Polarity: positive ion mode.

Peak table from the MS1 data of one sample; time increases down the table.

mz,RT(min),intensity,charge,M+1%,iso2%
139.032,0.08,6.1e0,-,-,-
155.007,0.08,2.2e1,-,-,-
145.931,0.08,2.1e1,-,-,-
111.972,0.11,6.1e0,-,-,-
115.965,0.13,5.8e0,-,-,-
186.964,0.14,1.9e1,-,-,-
135.954,0.15,9.1e0,-,-,-
117.937,0.16,1.5e1,-,-,-
139.963,0.16,1.3e1,-,-,-
118.949,0.19,1.2e1,-,-,-
281.053,0.19,1.0e1,-,-,-
114.966,0.20,7.1e0,-,-,-
130.971,0.23,3.0e1,-,-,-
118.946,0.23,9.6e0,-,-,-
241.897,0.23,6.1e0,-,-,-
221.063,0.24,6.1e0,-,-,-
155.001,0.25,2.1e1,-,-,-
142.968,0.25,1.5e1,-,-,-
158.006,0.25,9.7e0,-,-,-
141.000,0.25,5.1e0,-,-,-
186.958,0.26,2.0e1,-,-,-
111.969,0.26,8.1e0,-,-,-
115.971,0.27,5.1e0,-,-,-
179.073,0.28,7.1e0,-,-,-
182.958,0.29,7.6e0,-,-,-
130.968,0.30,2.4e1,-,-,-
142.964,0.30,1.5e1,-,-,-
102.017,0.31,6.1e0,-,-,-
142.967,0.34,1.8e1,-,-,-
117.938,0.34,1.6e1,-,-,-
114.971,0.34,8.5e0,-,-,-
262.864,0.35,6.1e0,-,-,-
241.895,0.36,7.1e0,-,-,-
159.973,0.40,9.5e0,-,-,-
107.953,0.41,1.0e1,-,-,-
139.969,0.41,1.0e1,-,-,-
143.964,0.42,2.2e1,-,-,-
142.971,0.42,2.0e1,-,-,-
128.955,0.42,1.9e1,-,-,-
141.006,0.43,5.2e0,-,-,-
158.007,0.44,1.4e1,-,-,-
185.990,0.45,1.1e1,-,-,-
117.941,0.49,1.7e1,-,-,-
143.961,0.51,2.1e1,-,-,-
139.961,0.51,1.2e1,-,-,-
159.963,0.51,9.0e0,-,-,-
107.954,0.52,7.1e0,-,-,-
102.015,0.53,5.1e0,-,-,-
145.932,0.54,1.6e1,-,-,-
112.960,0.54,8.1e0,-,-,-
128.033,0.54,6.0e0,-,-,-
159.971,0.56,9.1e0,-,-,-
101.965,0.59,6.8e0,-,-,-
102.094,0.60,2.0e1,-,-,-
113.968,0.62,4.5e1,-,-,-
135.949,0.62,1.2e1,-,-,-
186.962,0.65,1.4e1,-,-,-
102.088,0.65,1.0e1,-,-,-
145.931,0.66,1.6e1,-,-,-
114.973,0.66,9.4e0,-,-,-
101.969,0.67,6.1e0,-,-,-
384.936,0.70,4.2e1,-,-,-
643.870,0.70,4.0e1,-,-,-
100.028,0.70,3.7e1,-,-,-
412.924,0.70,2.9e1,-,-,-
472.840,0.70,2.1e1,-,-,-
755.854,0.70,1.3e1,-,-,-
300.904,0.71,3.3e1,-,-,-
147.056,0.71,3.2e1,-,-,-
131.041,0.71,3.1e1,-,-,-
446.845,0.71,2.4e1,-,-,-
556.869,0.71,2.3e1,-,-,-
105.003,0.71,2.2e1,-,-,-
115.990,0.71,1.8e1,-,-,-
233.925,0.71,1.6e1,-,-,-
151.952,0.71,1.3e1,-,-,-
172.067,0.71,1.3e1,-,-,-
589.796,0.71,1.1e1,-,-,-
269.952,0.72,3.1e1,-,-,-
117.947,0.72,3.0e1,-,-,-
133.003,0.72,2.6e1,-,-,-
442.884,0.72,2.5e1,-,-,-
152.039,0.72,2.2e1,-,-,-
153.043,0.72,2.1e1,-,-,-
149.961,0.72,2.1e1,-,-,-
245.871,0.73,2.1e1,-,-,-
103.557,0.73,1.0e1,-,-,-
1450.337,0.77,4.6e1,-,-,-
1098.519,0.77,4.5e1,-,-,-
1242.441,0.78,4.2e1,-,-,-
1033.520,0.78,3.7e1,-,-,-
1135.452,0.79,4.2e1,-,-,-
762.673,0.79,4.1e1,-,-,-
1354.378,0.79,3.4e1,-,-,-
866.601,0.79,4.9e1,-,-,-
1260.395,0.79,4.3e1,-,-,-
1328.384,0.79,3.4e1,-,-,-
1173.440,0.79,3.3e1,-,-,-
120.068,0.85,4.3e1,-,-,-
131.055,0.85,4.2e1,-,-,-
